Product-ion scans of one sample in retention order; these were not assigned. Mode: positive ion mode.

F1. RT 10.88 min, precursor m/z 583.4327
peakList <- data.frame(m_z = c(187.074, 188.082, 237.114, 278.254, 296.260, 315.272, 483.342, 499.377, 500.374, 512.381, 529.386, 553.202, 564.484, 581.362, 583.433),
  ab = c(13, 4, 4, 4, 14, 4, 14, 3, 4, 3, 5, 5, 5, 5, 100))

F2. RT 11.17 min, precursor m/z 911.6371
peakList <- data.frame(m_z = c(117.090, 147.103, 161.116, 175.132, 231.164, 283.262, 313.272, 317.211, 433.275, 446.283, 537.232, 555.239, 563.369, 613.238, 614.244, 620.408, 621.419, 631.251, 631.382, 632.254, 633.262, 709.473, 779.574, 781.531, 825.555, 826.557, 869.566, 909.549),
  ab = c(7, 6, 11, 6, 8, 6, 8, 6, 7, 7, 11, 10, 8, 9, 7, 6, 6, 78, 6, 25, 9, 6, 7, 8, 7, 7, 7, 100))

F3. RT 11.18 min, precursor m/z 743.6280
peakList <- data.frame(m_z = c(116.070, 265.252, 336.326, 380.316, 381.318, 439.388, 440.392, 741.613, 743.628),
  ab = c(14, 9, 5, 100, 21, 15, 7, 48, 66))

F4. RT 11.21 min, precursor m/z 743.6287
peakList <- data.frame(m_z = c(116.071, 265.253, 336.324, 380.316, 381.319, 439.389, 440.394, 741.613, 743.629),
  ab = c(14, 4, 5, 100, 28, 19, 4, 67, 80))

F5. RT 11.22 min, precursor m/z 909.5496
peakList <- data.frame(m_z = c(115.075, 117.091, 161.118, 175.131, 491.317, 537.225, 538.225, 555.231, 581.216, 582.222, 587.271, 588.262, 613.245, 631.251, 632.256, 665.444, 666.444, 679.467, 710.475, 724.492, 737.501, 825.554, 853.568, 883.597, 905.611, 905.957, 906.291, 909.551),
  ab = c(18, 17, 21, 17, 13, 45, 19, 24, 23, 17, 14, 13, 18, 50, 22, 14, 13, 21, 12, 13, 14, 23, 13, 15, 18, 19, 14, 100))

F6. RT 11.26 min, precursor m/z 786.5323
peakList <- data.frame(m_z = c(123.092, 124.088, 125.086, 495.266, 607.394, 663.454),
  ab = c(11, 100, 14, 9, 4, 11))

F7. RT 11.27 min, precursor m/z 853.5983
peakList <- data.frame(m_z = c(101.074, 115.072, 117.092, 130.086, 175.130, 187.118, 189.112, 190.107, 191.114, 193.133, 236.149, 277.191, 314.272, 447.291, 505.334, 511.841, 607.394, 620.397, 651.426, 665.445, 679.466, 686.432, 709.474, 710.468, 723.489, 781.531, 796.546, 825.551),
  ab = c(9, 11, 10, 9, 11, 7, 10, 100, 10, 12, 11, 8, 7, 16, 9, 9, 9, 8, 8, 9, 7, 14, 9, 10, 8, 11, 8, 7))

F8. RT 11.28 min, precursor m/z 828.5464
peakList <- data.frame(m_z = c(124.087, 163.098, 165.112, 166.097, 167.098),
  ab = c(13, 5, 19, 100, 7))

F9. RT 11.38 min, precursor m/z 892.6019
peakList <- data.frame(m_z = c(532.243, 560.238, 591.259, 592.265, 593.266, 594.272, 608.265, 609.269, 610.275, 611.277, 870.558, 871.570, 887.569, 888.574, 889.575, 890.577),
  ab = c(5, 6, 42, 77, 26, 6, 6, 28, 31, 10, 8, 6, 7, 100, 54, 18))

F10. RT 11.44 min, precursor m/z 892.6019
peakList <- data.frame(m_z = c(531.237, 532.243, 549.245, 550.250, 591.260, 592.264, 593.266, 594.269, 608.261, 609.268, 610.274, 611.277, 870.559, 871.562, 887.566, 888.572, 889.575, 890.576),
  ab = c(5, 7, 5, 4, 38, 68, 20, 5, 6, 25, 32, 11, 8, 5, 7, 100, 74, 17))

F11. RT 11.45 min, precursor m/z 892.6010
peakList <- data.frame(m_z = c(532.241, 550.250, 559.234, 560.235, 591.260, 592.264, 593.266, 594.267, 608.262, 609.269, 610.273, 611.276, 870.558, 871.561, 887.565, 888.572, 889.574, 890.577),
  ab = c(7, 4, 4, 4, 48, 76, 29, 4, 8, 30, 32, 12, 9, 4, 7, 100, 49, 14))

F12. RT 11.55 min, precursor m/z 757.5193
peakList <- data.frame(m_z = c(97.077, 115.075, 117.091, 162.115, 175.132, 186.118, 219.157, 233.175, 237.158, 394.333, 433.276, 453.402, 535.429, 549.355, 563.375, 569.370, 570.370, 607.406, 613.400, 620.412, 665.442, 671.448, 679.456, 709.480, 723.484, 737.607, 754.547, 755.630),
  ab = c(13, 19, 24, 11, 19, 10, 12, 16, 9, 24, 15, 14, 11, 12, 14, 12, 10, 10, 9, 12, 19, 10, 10, 12, 12, 13, 17, 100))

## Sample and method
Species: Cyanobacteria
Mass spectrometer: maXis
Study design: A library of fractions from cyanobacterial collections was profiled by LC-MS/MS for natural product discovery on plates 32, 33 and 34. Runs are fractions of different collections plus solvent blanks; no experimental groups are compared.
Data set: Cyanobacteria Plate 32 33 34
